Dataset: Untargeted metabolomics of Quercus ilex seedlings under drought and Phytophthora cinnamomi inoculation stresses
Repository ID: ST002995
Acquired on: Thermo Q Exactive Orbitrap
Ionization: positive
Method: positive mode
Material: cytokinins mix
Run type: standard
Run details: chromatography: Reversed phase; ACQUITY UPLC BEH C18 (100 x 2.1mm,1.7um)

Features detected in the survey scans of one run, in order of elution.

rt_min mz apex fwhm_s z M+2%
5.13 271.115 1.2e5 6 - -
5.13 109.076 1.1e5 9 - -
5.15 271.226 1.0e5 8 - -
5.16 476.306 1.2e6 3 - -
5.16 481.261 5.3e5 3 - -
5.18 98.987 1.3e5 8 - -
5.18 83.049 9.3e4 6 - -
5.19 120.994 4.8e5 221 - -
5.19 153.007 1.6e5 9 - -
5.19 239.935 1.3e5 15 - -
5.19 130.050 1.2e5 9 - -
5.19 137.132 1.2e5 24 - -
5.19 161.001 1.1e5 5 - -
5.19 231.969 1.1e5 10 - -
5.20 118.982 1.7e5 34 - -
5.20 211.093 1.3e5 11 - -
5.20 265.939 1.1e5 7 - -
5.22 153.054 3.8e5 9 - -
5.22 173.961 1.4e5 37 - -
5.23 141.002 2.7e5 22 - -
5.23 203.128 1.3e5 11 - -
5.23 98.961 1.1e5 10 - -
5.24 155.069 1.6e5 37 - -
5.24 199.011 1.4e5 14 - -
5.24 107.049 1.2e5 16 - -
5.26 346.891 2.1e5 258 - -
5.26 113.096 1.2e5 18 - -
5.26 187.097 1.1e5 3 - -
5.27 149.017 1.6e5 30 - -
5.27 183.086 1.3e5 10 - -
5.27 189.112 1.0e5 7 - -
5.28 127.075 3.7e5 38 - -
5.28 142.962 1.8e5 35 - -
5.28 118.974 1.4e5 116 - -
5.28 197.153 1.4e5 9 - -
5.28 260.001 1.4e5 9 - -
5.28 126.042 1.2e5 9 - -
5.31 197.078 2.5e5 14 - -
5.31 112.039 1.6e5 75 - -
5.31 175.096 1.4e5 17 - -
